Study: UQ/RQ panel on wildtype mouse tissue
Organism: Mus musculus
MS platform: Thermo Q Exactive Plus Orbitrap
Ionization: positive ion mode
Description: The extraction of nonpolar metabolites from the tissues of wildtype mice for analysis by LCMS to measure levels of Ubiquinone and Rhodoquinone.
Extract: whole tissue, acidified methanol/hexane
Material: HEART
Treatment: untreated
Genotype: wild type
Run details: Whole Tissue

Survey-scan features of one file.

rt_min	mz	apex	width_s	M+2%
10.25	753.564	1.5e4	2	-
10.26	907.606	1.1e4	7	-
10.27	745.560	1.7e4	31	-
10.27	817.701	1.2e4	15	-
10.27	772.533	1.5e4	14	-
10.27	763.613	1.3e4	1	-
10.28	828.527	1.3e4	3	-
10.29	809.594	1.4e4	1	-
10.30	820.591	1.8e4	38	-
10.30	845.678	1.4e4	1	-
10.31	885.546	1.2e4	6	-
10.31	871.699	1.1e4	30	-
10.31	880.597	1.5e4	26	-
10.31	789.629	1.8e4	17	-
10.32	844.694	2.7e4	10	-
10.32	814.676	1.2e4	17	-
10.32	832.589	1.6e4	7	-
10.33	753.555	1.5e4	28	-
10.34	870.701	1.9e4	21	-
10.34	763.599	1.3e4	16	-
10.35	845.676	1.2e4	2	-
10.35	845.693	1.5e4	4	-
10.35	839.561	1.2e4	10	-
10.35	890.643	1.5e4	3	-
10.37	650.522	1.8e4	33	-
10.38	763.608	1.3e4	1	-
10.38	721.558	1.1e4	41	-
10.38	846.628	1.1e4	4	-
10.39	832.589	1.6e4	4	-
10.40	845.680	1.3e4	1	-
10.41	844.674	2.6e4	2	-
10.43	845.692	1.6e4	9	-
10.43	845.680	1.3e4	3	-
10.43	828.535	1.3e4	3	-
10.44	844.691	2.7e4	10	-
10.44	813.682	2.2e4	33	-
10.44	890.623	1.2e4	8	-
10.44	817.702	1.1e4	37	-
10.44	846.627	1.2e4	22	-
10.45	814.677	1.2e4	22	-
10.47	786.499	1.9e4	2	-
10.47	753.566	1.3e4	2	-
10.47	890.641	1.5e4	2	-
10.48	830.568	1.8e4	7	-
10.49	828.538	1.4e4	1	-
10.50	770.555	1.7e4	2	-
10.50	796.587	1.9e4	2	-
10.50	703.542	1.4e4	18	-
10.51	828.552	1.2e4	1	-
10.52	832.592	1.9e4	8	-
10.54	828.538	1.4e4	6	-
10.55	786.495	1.9e4	1	-
10.56	880.607	1.4e4	2	-
10.57	770.520	1.6e4	2	-
10.58	839.557	1.2e4	5	-
10.60	781.566	1.4e4	36	-
10.60	890.622	1.2e4	5	-
10.60	763.600	1.1e4	8	-
10.61	880.611	1.4e4	1	-
10.61	845.696	1.3e4	2	-
10.61	856.591	1.1e4	1	-
10.61	844.675	2.4e4	2	-
10.61	703.539	1.2e4	1	-
10.63	809.584	1.9e4	2	-
10.63	870.700	1.7e4	21	-
10.63	771.501	1.2e4	2	-
10.64	830.567	1.6e4	18	-
10.65	770.522	1.9e4	3	-
10.65	828.554	1.6e4	6	-
10.65	703.545	1.2e4	8	-
10.66	809.589	2.0e4	32	-
10.67	845.692	1.5e4	5	-
10.68	601.523	1.6e4	18	-
10.68	820.604	1.5e4	1	-
10.68	832.602	1.4e4	2	-
10.68	771.515	1.2e4	3	-
10.69	845.681	1.2e4	1	-
10.70	871.699	1.2e4	29	-
10.71	880.606	1.5e4	5	-
10.71	771.504	1.4e4	2	-
10.71	870.708	1.5e4	1	-
10.72	828.558	1.4e4	1	-
10.72	846.618	1.2e4	1	-
10.73	763.611	1.2e4	2	-
10.74	770.505	2.6e4	5	-
10.76	753.553	1.1e4	6	-
10.76	708.503	2.0e4	40	-
10.77	789.629	2.0e4	27	-
10.78	880.594	1.4e4	5	-
10.78	828.554	1.7e4	5	-
10.78	820.592	1.9e4	37	-
10.79	941.484	1.7e4	14	-
10.79	845.695	1.3e4	1	-
10.80	770.504	2.7e4	5	-
10.80	832.596	1.8e4	22	-
10.81	703.545	1.2e4	3	-
10.81	771.501	1.5e4	3	-
10.82	771.514	1.4e4	2	-
10.82	845.678	1.4e4	3	-
10.83	845.692	1.5e4	4	-
10.84	880.595	1.5e4	5	-
10.84	813.682	1.9e4	12	-
10.87	846.627	1.1e4	2	-
10.88	941.479	1.5e4	1	-
10.88	771.505	1.6e4	4	-
10.90	770.503	2.4e4	4	-
10.90	941.489	1.6e4	1	-
10.90	880.604	1.4e4	1	-
10.91	870.698	1.6e4	7	-
10.92	880.594	1.3e4	16	-
10.92	771.519	1.4e4	5	-
10.93	779.556	1.8e4	1	-
10.93	703.547	1.1e4	5	-
10.94	601.518	1.2e4	3	-
10.96	846.464	1.6e4	6	-
10.96	944.484	2.5e4	9	-
10.97	943.486	2.7e4	9	-
10.97	804.447	1.7e4	6	-
10.97	813.693	1.6e4	2	-
10.97	847.466	1.3e4	9	-
10.98	770.501	1.8e4	1	-
10.98	848.466	1.6e4	8	-
10.98	601.524	1.4e4	3	-
10.99	813.527	1.9e4	2	-
10.99	945.484	2.1e4	7	-
11.00	805.447	1.5e4	8	-
11.02	870.698	1.5e4	27	-
11.03	828.542	1.1e4	8	-
11.05	813.689	2.0e4	4	-
11.06	770.504	2.1e4	3	-
11.07	828.540	1.2e4	2	-
11.07	796.571	1.7e4	2	-
11.08	747.575	1.5e4	13	-
11.08	771.501	1.3e4	1	-
11.10	796.583	1.9e4	1	-
11.11	601.527	1.5e4	2	-
11.12	771.505	1.3e4	2	-
11.13	601.519	1.5e4	9	-
11.13	786.490	1.1e4	4	-
11.14	813.536	2.2e4	13	-
11.14	813.693	1.7e4	4	-
11.14	830.573	1.1e4	1	-
11.15	747.574	1.5e4	7	-
11.17	771.505	1.4e4	3	-
11.19	828.558	1.8e4	10	-
11.19	942.486	1.2e4	35	-
11.21	845.679	1.3e4	11	-
11.22	796.570	1.5e4	1	-
11.22	747.581	1.7e4	3	-
11.22	845.696	1.4e4	2	-
11.24	708.502	1.9e4	16	-
11.24	846.626	1.1e4	18	-
11.25	828.541	1.2e4	1	-
11.26	813.694	1.7e4	7	-
11.27	796.567	1.8e4	3	-
11.28	845.681	1.1e4	4	-
11.29	880.596	1.4e4	7	-
11.29	771.509	1.3e4	2	-
11.30	833.592	1.2e4	8	-
11.30	747.579	1.7e4	9	-
11.34	770.520	1.9e4	2	-
11.34	796.570	1.8e4	3	-
11.35	870.694	1.4e4	4	-
11.36	828.548	1.1e4	1	-
11.39	703.546	1.2e4	4	-
11.41	804.581	1.5e4	10	-
11.41	845.681	1.3e4	8	-
11.42	813.694	1.8e4	6	-
11.43	880.595	1.5e4	9	-
11.44	828.560	1.7e4	5	-
11.44	747.574	1.7e4	1	-
11.45	813.696	1.5e4	2	-
11.45	845.693	1.3e4	2	-
11.45	816.710	2.9e4	2	-
11.47	870.699	1.6e4	5	-
11.48	820.602	1.2e4	1	-
